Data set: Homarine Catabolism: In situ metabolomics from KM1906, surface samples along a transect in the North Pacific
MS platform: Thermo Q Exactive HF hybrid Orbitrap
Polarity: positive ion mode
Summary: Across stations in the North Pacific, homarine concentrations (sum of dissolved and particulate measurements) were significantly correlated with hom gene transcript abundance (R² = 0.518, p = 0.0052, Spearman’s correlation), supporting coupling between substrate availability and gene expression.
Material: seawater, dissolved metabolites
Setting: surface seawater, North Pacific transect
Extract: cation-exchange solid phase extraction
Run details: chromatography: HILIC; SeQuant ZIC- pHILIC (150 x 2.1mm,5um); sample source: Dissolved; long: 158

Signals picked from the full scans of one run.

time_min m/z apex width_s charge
10.24 170.154 1.7e4 14 -
10.24 131.163 1.7e4 23 -
10.24 135.067 1.6e4 18 -
10.24 290.035 1.5e4 15 -
10.24 84.081 1.5e4 13 -
10.25 99.056 7.6e4 224 -
10.25 111.056 4.5e4 19 -
10.25 261.144 2.1e4 96 -
10.25 340.349 1.5e4 15 -
10.27 73.040 1.9e4 25 -
10.27 139.112 1.9e4 66 -
10.27 73.085 1.6e4 54 -
10.27 366.373 1.5e4 9 -
10.29 183.161 3.1e4 95 -
10.29 113.046 2.5e4 13 -
10.29 136.076 2.0e4 31 -
10.29 68.050 1.5e4 9 -
10.30 159.077 3.0e4 32 -
10.30 157.097 1.9e4 58 -
10.30 222.134 1.8e4 11 -
10.30 125.082 1.8e4 44 -
10.30 291.069 1.8e4 63 -
10.30 354.940 1.6e4 6 -
10.32 142.996 1.6e4 16 -
10.32 120.081 1.5e4 25 -
10.33 162.076 5.2e4 18 -
10.33 210.930 2.0e4 81 -
10.35 156.052 3.0e4 13 -
10.35 154.086 1.9e4 11 -
10.37 98.061 2.1e4 82 -
10.37 227.276 1.9e4 53 -
10.37 183.102 1.7e4 24 -
10.38 101.108 4.4e4 110 -
10.38 315.301 2.4e4 64 -
10.38 124.041 1.8e4 37 -
10.40 164.092 4.5e4 22 -
10.40 109.076 1.8e4 69 -
10.40 72.045 1.6e4 22 -
10.40 332.186 1.6e4 36 -
10.40 194.997 1.5e4 10 -
10.41 200.968 2.7e4 240 -
10.41 360.181 1.9e4 74 -
10.41 398.913 1.7e4 30 -
10.41 95.019 1.6e4 19 -
10.41 140.144 1.6e4 30 -
10.41 115.087 1.5e4 23 -
10.43 134.081 4.9e4 19 -
10.43 163.937 2.1e4 17 -
10.43 147.040 1.5e4 9 -
10.45 141.955 6.3e4 16 -
10.45 216.095 5.9e4 181 -
10.45 128.107 1.8e4 83 -
10.45 115.051 1.6e4 7 -
10.45 87.064 1.5e4 24 -
10.45 170.118 1.5e4 17 -
10.46 107.967 3.8e4 164 -
10.46 266.101 2.4e4 23 -
10.46 172.097 2.3e4 55 -
10.46 316.955 2.1e4 64 -
10.46 100.040 1.8e4 47 -
10.46 171.102 1.7e4 16 -
10.46 158.081 1.6e4 46 -
10.46 334.090 1.6e4 37 -
10.46 217.118 1.5e4 12 -
10.46 170.154 1.5e4 6 -
10.48 288.290 1.9e4 118 -
10.48 120.973 1.6e4 15 -
10.48 227.201 1.5e4 24 -
10.48 160.097 1.5e4 14 -
10.49 97.017 7.3e4 86 -
10.49 203.103 3.6e4 27 -
10.49 267.002 3.1e4 17 -
10.49 396.395 2.7e4 42 -
10.49 196.976 2.6e4 21 -
10.49 381.298 1.9e4 62 -
10.49 151.097 1.7e4 22 -
10.49 130.065 1.5e4 17 -
10.51 245.021 2.4e4 12 -
10.51 202.180 2.0e4 54 -
10.51 354.940 1.9e4 7 -
10.52 176.092 6.3e4 46 -
10.52 223.038 2.5e4 15 -
10.52 340.349 1.9e4 48 -
10.52 322.867 1.9e4 33 -
10.52 188.948 1.5e4 24 -
10.52 106.053 1.5e4 15 -
10.54 120.066 7.2e4 16 -
10.54 114.067 3.3e4 17 -
10.54 375.887 2.3e4 41 -
10.54 268.893 2.3e4 36 -
10.54 314.147 1.8e4 44 -
10.54 456.883 1.7e4 15 -
10.54 246.099 1.5e4 24 -
10.54 124.041 1.5e4 10 -
10.54 191.128 1.4e4 8 -
10.55 208.935 3.9e4 166 -
10.55 392.960 1.7e4 17 -
10.57 63.064 3.1e4 188 -
10.57 174.088 2.7e4 16 -
10.57 211.071 2.0e4 15 -
10.57 193.134 1.8e4 17 -
10.57 301.885 1.7e4 21 -
10.57 147.081 1.6e4 22 -
10.57 299.943 1.6e4 7 -
10.58 374.853 1.7e4 21 -
10.60 357.099 2.4e4 55 -
10.60 202.934 2.0e4 19 -
10.60 106.075 1.7e4 22 -
10.62 170.118 1.6e4 5 -
10.63 193.095 2.5e4 190 -
10.63 360.852 2.0e4 7 -
10.63 366.109 1.5e4 21 -
10.65 181.011 5.8e4 4 -
10.65 253.946 1.9e4 10 -
10.65 274.910 1.9e4 19 -
10.66 416.848 4.9e4 42 -
10.66 294.877 1.8e4 13 -
10.68 335.978 4.6e4 131 -
10.68 321.914 1.8e4 14 -
10.68 291.069 1.6e4 10 -
10.69 105.043 6.3e4 206 -
10.69 318.896 2.1e4 27 -
10.69 106.052 1.8e4 8 -
10.69 182.048 1.6e4 27 -
10.71 256.264 5.2e4 317 -
10.71 60.058 4.7e4 29 -
10.71 214.984 2.6e4 46 -
10.71 380.859 2.0e4 23 -
10.71 241.004 1.5e4 19 -
10.72 166.065 1.8e4 11 -
10.72 248.113 1.7e4 14 -
10.72 106.066 1.6e4 7 -
10.72 186.149 1.6e4 44 -
10.74 230.077 2.4e4 29 -
10.74 479.865 2.3e4 66 -
10.74 122.072 1.9e4 33 -
10.74 143.107 1.7e4 26 -
10.74 390.964 1.7e4 44 -
10.74 230.175 1.6e4 16 -
10.74 131.082 1.5e4 25 -
10.74 574.853 1.5e4 21 -
10.76 252.144 6.3e4 17 -
10.76 189.087 3.9e4 15 -
10.76 384.359 1.9e4 12 -
10.76 416.374 1.8e4 14 -
10.77 211.097 1.8e4 17 -
10.77 92.071 1.7e4 18 -
10.79 158.056 1.8e4 8 -
10.79 129.957 1.7e4 11 -
10.80 197.056 2.9e4 13 -
10.80 174.113 1.7e4 36 -
10.80 115.087 1.6e4 15 -
10.83 212.212 1.8e4 16 -
10.83 89.035 1.6e4 19 -
10.85 132.077 6.5e4 6 -
10.85 113.060 1.7e4 62 -
10.86 215.038 3.5e4 15 -
10.86 84.058 2.4e4 57 -
10.86 174.994 1.7e4 24 -
10.88 214.004 6.7e4 16 -
10.88 529.928 2.3e4 13 -
10.88 422.870 1.7e4 31 -
10.90 325.033 3.1e4 12 -
10.90 147.074 2.6e4 17 -
10.90 250.047 2.4e4 10 -
10.90 224.092 1.6e4 6 -
10.90 171.102 1.6e4 5 -
10.91 193.053 4.7e4 15 -
10.91 179.074 3.9e4 15 -
10.91 279.975 2.5e4 19 -
10.91 288.059 1.9e4 9 -
10.91 66.035 1.8e4 23 -
10.91 360.324 1.7e4 13 -
10.91 151.097 1.6e4 7 -
10.91 109.065 1.5e4 34 -
10.93 245.113 7.6e4 14 -
10.93 171.051 4.1e4 15 -
10.93 171.074 3.4e4 16 -
10.93 77.039 2.9e4 63 -
10.93 129.041 2.6e4 19 -
10.93 249.013 2.1e4 18 -
10.93 189.985 1.7e4 17 -
10.93 188.128 1.7e4 30 -
10.94 343.055 4.4e4 13 -
10.94 179.056 3.0e4 20 -
10.94 126.066 2.1e4 154 -
10.94 154.025 2.1e4 13 -
10.94 385.099 1.9e4 18 -
10.94 452.881 1.8e4 21 -
10.96 278.012 2.3e4 11 -
10.96 222.113 2.1e4 15 -
10.96 153.077 2.0e4 90 -
10.96 106.066 1.9e4 15 -
10.96 367.995 1.7e4 7 -
10.96 120.081 1.5e4 8 -
10.96 241.004 1.5e4 8 -
10.97 156.077 6.9e4 26 -
10.97 243.109 3.8e4 15 -
10.97 332.985 3.2e4 16 -
10.97 162.076 2.2e4 15 -
10.97 456.883 2.0e4 46 -
10.97 170.154 2.0e4 46 -
10.97 477.869 1.8e4 72 -
10.97 125.082 1.6e4 14 -
10.99 177.030 5.6e4 15 -
10.99 134.101 3.4e4 16 -
10.99 243.002 2.8e4 15 -
10.99 144.081 2.1e4 29 -
10.99 282.995 2.0e4 15 -
10.99 140.037 2.0e4 50 -
10.99 254.101 2.0e4 14 -
10.99 107.061 1.8e4 28 -
10.99 197.096 1.8e4 15 -
10.99 89.060 1.6e4 67 -
10.99 420.332 1.5e4 17 -
11.00 212.040 3.8e4 17 -
11.00 213.074 3.7e4 16 -
11.00 218.139 2.2e4 16 -
11.00 113.046 1.5e4 8 -
11.02 225.087 2.0e4 16 -
11.04 276.978 2.3e4 16 -
11.04 136.062 2.0e4 43 -
11.04 139.050 1.8e4 62 -
11.04 680.481 1.7e4 15 -
11.04 115.076 1.5e4 43 -
11.05 122.060 1.7e4 20 -
11.05 140.107 1.7e4 50 -
11.05 124.042 1.6e4 9 -
11.05 354.939 1.6e4 30 -
11.05 353.266 1.5e4 18 -
11.07 369.135 2.1e4 62 -
11.07 144.102 1.7e4 7 -
11.08 134.081 1.8e4 14 -
11.08 368.097 1.7e4 5 -
11.10 252.046 1.8e4 153 -
11.10 151.097 1.6e4 19 -
11.10 128.082 1.5e4 20 -
11.11 475.894 2.3e4 41 -
11.11 334.090 1.9e4 84 -
11.11 360.324 1.9e4 9 -
11.11 125.096 1.8e4 70 -
11.11 159.077 1.8e4 27 -
11.11 183.102 1.7e4 19 -
11.11 212.212 1.5e4 11 -
11.13 141.114 5.6e4 190 -
11.13 220.926 2.0e4 67 -
11.13 294.877 1.8e4 37 -
11.13 574.853 1.7e4 10 -
11.13 97.051 1.6e4 17 -
11.13 128.071 1.5e4 10 -
11.14 198.950 1.5e4 9 -
11.16 151.062 3.5e4 14 -
11.16 129.066 3.3e4 21 -
11.18 209.048 4.0e4 14 -
11.18 127.075 1.4e4 56 -
11.19 124.041 1.8e4 10 -
11.19 95.019 1.7e4 67 -
11.19 98.061 1.5e4 14 -
11.19 188.027 1.5e4 13 -
11.19 129.957 1.5e4 22 -
11.21 77.039 3.6e4 69 -
11.21 142.948 1.6e4 31 -
11.21 216.160 1.5e4 13 -
11.22 316.189 3.7e4 177 -
11.22 216.097 3.3e4 8 -
11.22 194.045 1.6e4 8 -
11.22 392.961 1.5e4 27 -
11.24 120.066 3.7e4 16 -
11.24 241.004 1.5e4 7 -
11.24 261.144 1.4e4 33 -
11.25 417.847 1.7e4 15 -
11.25 284.295 1.7e4 23 -
11.25 122.072 1.5e4 18 -
11.25 128.082 1.4e4 11 -
11.27 159.065 1.6e4 19 -
11.28 210.998 3.8e4 16 -
11.28 89.035 1.8e4 20 -
11.28 164.982 1.6e4 50 -
11.28 232.980 1.6e4 10 -
11.30 302.882 1.9e4 6 -
11.32 398.913 1.8e4 20 -
11.32 256.059 1.7e4 19 -
11.32 125.082 1.6e4 16 -
11.32 296.918 1.6e4 8 -
11.33 202.933 1.7e4 26 -
11.33 275.143 1.6e4 7 -
11.33 179.064 1.5e4 17 -
11.33 217.004 1.5e4 11 -
11.35 282.119 2.5e4 13 -
11.35 374.853 2.2e4 26 -
11.35 298.909 1.7e4 17 -
11.36 198.950 1.8e4 12 -
11.38 84.045 3.6e4 18 -
11.38 358.201 2.1e4 10 -
11.38 194.103 1.5e4 15 -
11.39 169.058 3.1e4 20 -
11.39 186.944 2.3e4 33 -
11.39 142.996 1.7e4 18 -
11.39 66.035 1.6e4 25 -
11.39 140.037 1.6e4 81 -
11.39 436.343 1.5e4 35 -
11.41 139.027 6.2e4 66 -
11.41 133.061 3.4e4 20 -
11.41 140.126 1.8e4 47 -
11.41 175.054 1.5e4 5 -
11.42 155.043 3.8e4 17 -
11.42 198.149 1.4e4 28 -
11.44 206.103 6.9e4 23 -
11.44 146.093 6.2e4 21 -
11.44 268.250 3.9e4 138 -
11.44 161.009 3.5e4 42 -
11.44 333.130 2.7e4 12 -
11.44 238.986 2.5e4 49 -
11.44 156.040 2.4e4 14 -
11.44 134.058 1.6e4 12 -
11.44 457.880 1.6e4 8 -
11.44 136.112 1.6e4 10 -
11.46 315.301 2.3e4 86 -
11.46 102.067 1.6e4 22 -
11.47 60.058 5.2e4 30 -
11.47 189.087 2.6e4 19 -
11.47 124.041 2.2e4 25 -
11.47 166.065 1.9e4 37 -
11.47 321.914 1.7e4 23 -
11.47 356.280 1.6e4 15 -
11.47 340.348 1.5e4 15 -
11.49 204.087 2.9e4 12 -
11.49 174.113 1.5e4 11 -
11.50 106.066 1.9e4 23 -
11.50 105.070 1.9e4 18 -
11.50 134.081 1.8e4 13 -
11.50 148.035 1.6e4 7 -
11.52 570.985 2.2e4 13 -
11.52 648.963 2.1e4 10 -
11.52 564.985 2.1e4 9 -
11.52 143.011 1.5e4 27 -
11.54 509.011 3.8e4 13 1
11.54 374.041 3.0e4 10 -
11.54 496.979 2.3e4 14 -
11.54 391.012 2.0e4 9 -
11.54 86.035 2.0e4 20 -
11.54 191.111 1.7e4 17 -
11.54 656.949 1.7e4 9 -
11.54 188.128 1.5e4 6 -
11.55 530.993 3.8e4 13 -
11.55 111.081 2.2e4 121 -
11.55 420.332 2.1e4 64 -
11.55 186.185 2.1e4 41 -
11.55 234.134 1.8e4 10 -
11.55 186.197 1.7e4 18 -
11.55 765.071 1.5e4 5 -
11.57 432.030 6.8e4 12 -
11.57 216.096 4.3e4 12 -
11.57 727.086 2.4e4 11 -
11.57 109.076 2.1e4 52 -
11.57 578.971 1.7e4 11 -
11.57 125.096 1.7e4 21 -
11.57 97.051 1.7e4 9 -
11.57 412.994 1.7e4 10 -
11.57 248.164 1.5e4 32 -
11.58 103.051 5.4e4 14 -
11.58 430.996 4.4e4 13 -
11.58 705.104 2.3e4 9 -
11.58 634.966 2.2e4 16 -
11.58 556.989 2.1e4 13 -
11.58 475.999 2.1e4 12 -
11.58 227.276 2.0e4 43 -
11.58 749.068 1.9e4 8 -
11.58 72.045 1.9e4 44 -
11.58 107.061 1.8e4 17 -
11.60 416.051 3.1e4 9 -
11.60 192.087 2.2e4 29 -
11.60 116.082 1.8e4 11 -
11.61 433.032 1.9e4 9 -
11.61 377.043 1.7e4 11 -
11.61 151.097 1.5e4 40 -
11.63 117.066 4.4e4 22 -
11.63 122.060 2.0e4 25 -
11.64 309.108 2.4e4 12 -
11.64 246.099 1.8e4 38 -
11.64 284.295 1.7e4 12 -
11.66 155.118 1.8e4 26 -
11.66 170.154 1.5e4 17 -
11.68 106.053 1.5e4 9 -
11.68 203.103 1.5e4 12 -
11.69 338.870 4.3e4 85 -
11.69 83.086 2.5e4 30 -
11.71 360.150 3.6e4 39 -
11.71 198.950 1.7e4 45 -
11.72 179.064 1.9e4 18 -
11.72 379.862 1.8e4 18 -
11.72 115.051 1.7e4 38 -
11.72 202.180 1.5e4 35 -
11.72 276.928 1.5e4 5 -
11.72 80.949 1.5e4 10 -
11.74 191.128 1.5e4 37 -
11.76 126.053 1.6e4 36 -
11.76 159.065 1.6e4 30 -
11.77 399.891 5.0e4 49 -
11.77 220.933 1.7e4 16 -
